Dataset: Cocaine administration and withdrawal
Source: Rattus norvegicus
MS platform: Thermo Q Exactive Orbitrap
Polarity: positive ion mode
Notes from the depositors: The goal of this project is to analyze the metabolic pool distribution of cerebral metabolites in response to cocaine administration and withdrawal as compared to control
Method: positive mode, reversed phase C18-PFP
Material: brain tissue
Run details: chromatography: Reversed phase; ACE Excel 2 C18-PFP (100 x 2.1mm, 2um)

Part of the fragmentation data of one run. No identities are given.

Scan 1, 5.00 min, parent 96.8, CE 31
STRONG: 69.2, 55.1, 79.1
WEAK: 67.2, 68.0, 63.2

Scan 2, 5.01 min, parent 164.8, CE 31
STRONG: 133.0
WEAK: 132.0, 134.1

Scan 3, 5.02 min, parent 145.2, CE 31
STRONG: 85.1, 127.1
WEAK: 86.2, 103.1

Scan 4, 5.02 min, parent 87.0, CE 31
STRONG: 69.1, 55.1
WEAK: 57.2

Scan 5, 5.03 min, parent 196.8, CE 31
STRONG: 179.1, 151.1, 178.2, 163.9, 154.1, 137.1
WEAK: 169.2, 165.1, 167.1, 141.2, 168.2, 161.1, 150.0, 123.1, 138.2, 95.1, 155.2, 153.1, 152.2, 109.1, 139.2, 180.0, 135.2, 119.2, 121.1

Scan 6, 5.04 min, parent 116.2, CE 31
STRONG: 70.1
WEAK: 84.0

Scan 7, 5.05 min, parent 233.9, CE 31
STRONG: 215.1, 216.2, 201.2, 205.1, 191.1, 202.0, 217.1, 203.0, 189.1, 171.1, 187.1
WEAK: 206.2, 177.2, 204.2, 149.1, 218.3, 175.2, 173.2, 188.1, 190.3, 234.1, 220.2, 159.1, 163.2, 192.1, 207.0, 186.3, 145.1

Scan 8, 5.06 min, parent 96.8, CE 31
STRONG: 69.1, 55.1, 79.1
WEAK: 57.2, 68.0, 81.1

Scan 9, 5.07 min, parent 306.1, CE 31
STRONG: 288.9
WEAK: 144.9, 271.2, 216.7

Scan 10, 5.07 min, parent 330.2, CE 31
STRONG: 295.1
WEAK: 313.1, 312.2, 283.1

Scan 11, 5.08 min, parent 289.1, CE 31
STRONG: 270.2, 271.2
WEAK: 118.1, 144.1, 145.1, 257.0, 243.2, 100.1

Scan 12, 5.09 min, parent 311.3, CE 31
STRONG: 293.2, 311.3, 167.2, 279.1, 294.2, 278.1, 223.1
WEAK: 263.3, 292.3, 240.3, 275.4, 265.0, 210.5, 209.0, 252.3, 264.0, 172.3, 283.1, 291.6, 280.1, 237.2, 212.3, 274.8, 261.1, 156.2, 273.0, 255.0, 266.9

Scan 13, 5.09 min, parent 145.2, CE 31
STRONG: 85.1, 127.0, 73.1
WEAK: 86.1, 99.1, 103.2

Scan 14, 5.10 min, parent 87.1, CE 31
STRONG: 55.1, 69.1
WEAK: 57.2

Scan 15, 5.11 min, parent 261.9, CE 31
STRONG: 243.1, 229.1, 233.2, 230.0, 262.2, 219.1, 215.1, 244.1, 245.1, 217.2, 234.1, 201.1, 248.0, 231.0
WEAK: 225.1, 191.2, 218.2, 203.1, 205.2, 215.9, 161.3, 119.2, 204.2, 247.2, 246.5, 211.1, 188.2, 232.0

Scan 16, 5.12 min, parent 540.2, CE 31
STRONG: 523.3, 521.5, 522.5, 507.2, 509.5, 493.2, 508.3, 510.6, 494.6
WEAK: 495.5, 465.3, 479.3, 425.3, 503.3, 366.4, 527.3, 531.1, 528.1, 437.2, 504.5, 505.5, 481.2, 368.1, 519.1, 497.3, 462.8, 466.5, 452.6

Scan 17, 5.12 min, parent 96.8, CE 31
STRONG: 55.0, 69.2, 79.0
WEAK: 97.0, 68.0

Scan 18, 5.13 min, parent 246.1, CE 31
STRONG: 229.1, 228.3, 227.2
WEAK: 199.0, 213.2, 215.0, 203.0, 200.1, 156.1, 201.2, 217.2, 214.2

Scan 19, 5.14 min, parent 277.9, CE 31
STRONG: 259.2, 235.0, 201.1, 219.2, 241.2, 260.1, 245.1
WEAK: 248.9, 231.1, 242.2, 261.1, 221.2, 202.3, 217.2, 220.2, 247.0, 218.5, 203.2, 250.1, 236.1, 177.3, 246.0, 244.4, 262.9, 233.2, 161.2, 189.2, 187.3

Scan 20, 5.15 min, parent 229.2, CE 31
STRONG: 155.1, 154.3
WEAK: 172.9, 109.2

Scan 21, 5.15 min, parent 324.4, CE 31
STRONG: 306.3, 100.1, 305.2, 288.3, 287.3
WEAK: 307.3, 221.2, 113.1, 280.3, 286.4, 244.3, 261.3, 239.1, 258.1, 262.3, 235.2, 207.2, 220.3, 128.2, 250.3, 259.3, 277.3, 219.4, 243.3, 278.3

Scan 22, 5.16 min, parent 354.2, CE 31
STRONG: 174.9, 103.2, 336.7
WEAK: 335.9

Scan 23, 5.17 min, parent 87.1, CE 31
STRONG: 55.1, 69.2
WEAK: 57.2

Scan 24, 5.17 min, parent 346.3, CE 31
STRONG: 329.0, 328.2, 297.1, 242.4, 327.1, 314.2, 313.2
WEAK: 300.0, 272.1, 259.2, 241.3, 283.0, 317.0, 315.0, 319.3, 290.4, 337.3, 287.1, 258.4, 295.6, 245.4, 311.3, 150.0, 301.7, 299.0, 267.1, 253.0, 331.4

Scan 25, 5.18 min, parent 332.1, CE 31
STRONG: 297.2
WEAK: 296.6, 315.0, 313.2, 314.2, 191.1, 299.1

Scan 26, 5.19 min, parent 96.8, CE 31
STRONG: 69.1, 55.2, 79.1, 67.8

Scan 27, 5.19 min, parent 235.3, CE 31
STRONG: 179.1
WEAK: 180.1

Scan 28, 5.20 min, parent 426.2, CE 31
STRONG: 373.2, 355.3, 390.8

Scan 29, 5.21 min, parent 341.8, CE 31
STRONG: 309.2, 323.2, 324.3, 325.2, 281.2, 310.1, 295.1, 282.3, 285.4, 326.2, 311.0, 296.3, 299.3, 267.1, 308.4
WEAK: 327.1, 305.3, 291.2, 249.3, 283.3, 270.1, 297.1, 255.3, 268.0, 314.4, 280.4, 315.2, 284.6

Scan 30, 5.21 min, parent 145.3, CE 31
STRONG: 85.1, 127.1
WEAK: 86.1, 103.1, 99.1

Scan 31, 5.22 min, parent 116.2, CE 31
STRONG: 70.1
WEAK: 84.1

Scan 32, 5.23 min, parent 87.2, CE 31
STRONG: 55.1, 69.1
WEAK: 57.1

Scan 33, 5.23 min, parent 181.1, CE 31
STRONG: 134.1, 133.1, 135.1
WEAK: 116.1, 163.1, 132.3, 162.1, 149.1

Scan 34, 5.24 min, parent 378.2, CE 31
STRONG: 360.9, 289.0, 145.0, 216.7
WEAK: 288.3

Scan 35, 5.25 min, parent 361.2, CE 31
STRONG: 343.2, 361.2, 329.1, 316.6, 305.1, 342.2, 315.5, 334.0, 328.1, 300.1, 346.1, 333.1, 332.1, 318.0, 314.7, 325.4, 299.3
WEAK: 345.3, 347.0, 330.9, 287.1, 285.1, 205.2, 312.2, 330.0, 272.0, 301.3, 335.1

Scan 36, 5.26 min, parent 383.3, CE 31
STRONG: 365.0, 383.4, 311.2, 293.0, 236.9, 350.0, 290.5, 337.7
WEAK: 352.2, 275.3, 366.0, 192.3, 308.2, 351.3, 359.9, 225.3, 332.5, 273.1, 333.2, 367.3, 312.1, 340.7, 291.2, 328.3, 326.0, 230.1, 148.2, 218.9

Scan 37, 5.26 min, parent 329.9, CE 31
STRONG: 273.1, 297.0, 299.1, 301.1, 285.1, 302.0, 311.4, 287.1, 283.3, 243.2, 244.2, 286.1, 253.0, 314.2, 281.0, 279.0, 302.9, 228.1, 260.8, 255.1, 215.4, 258.3, 211.1, 189.3
WEAK: 256.6, 310.6, 312.2, 297.9

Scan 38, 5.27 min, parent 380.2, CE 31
STRONG: 361.9, 290.0
WEAK: 145.0, 289.1, 217.7, 216.7, 146.0, 363.0

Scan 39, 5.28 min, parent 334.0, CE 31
STRONG: 301.3, 315.3, 287.1, 273.2, 305.0, 290.7, 289.1, 317.2, 277.1, 316.4, 303.2, 225.3, 312.5, 209.1, 306.2, 219.4, 302.2, 276.1, 320.5, 313.3, 183.1, 260.9, 246.6, 249.2, 237.1, 324.4, 259.2, 319.1

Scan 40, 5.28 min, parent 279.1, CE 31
STRONG: 204.8, 149.1

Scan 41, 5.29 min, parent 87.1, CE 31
STRONG: 55.2, 69.1
WEAK: 57.1

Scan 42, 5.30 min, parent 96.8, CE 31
STRONG: 69.2, 55.1, 78.1, 81.0
WEAK: 96.8

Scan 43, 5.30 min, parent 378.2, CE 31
STRONG: 361.0, 289.0, 145.1, 360.3, 216.7
WEAK: 288.4, 144.4, 215.8

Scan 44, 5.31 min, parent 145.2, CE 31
STRONG: 85.1, 127.1
WEAK: 86.1, 103.2

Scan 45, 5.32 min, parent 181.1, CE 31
STRONG: 134.1, 133.1, 135.1
WEAK: 116.2, 163.1, 162.1, 149.1

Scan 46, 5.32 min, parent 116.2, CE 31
STRONG: 70.1
WEAK: 84.1

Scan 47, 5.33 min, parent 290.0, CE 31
STRONG: 273.1, 272.3, 271.1, 257.0
WEAK: 215.1, 261.0, 243.2, 258.1, 229.0, 245.1, 247.1, 280.3, 259.1, 241.0, 220.9, 227.1, 213.2, 244.1, 275.2, 233.0, 274.5, 228.0

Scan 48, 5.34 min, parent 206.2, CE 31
STRONG: 191.2

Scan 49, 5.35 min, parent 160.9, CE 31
STRONG: 129.0
WEAK: 143.1, 128.0, 118.1, 117.1, 142.1, 133.1, 119.1, 144.1, 132.2, 114.2

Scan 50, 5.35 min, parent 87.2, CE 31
STRONG: 55.2, 69.1
WEAK: 57.0

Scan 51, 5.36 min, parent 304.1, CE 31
STRONG: 285.2, 286.9, 286.1, 271.1, 229.1, 273.1, 275.2, 257.2, 261.1, 203.2, 199.1, 272.1, 218.2, 243.0, 245.2
WEAK: 168.1, 267.1, 260.3, 205.1, 274.4, 259.2, 289.0, 193.2, 277.1, 175.1, 289.9, 288.2, 247.2
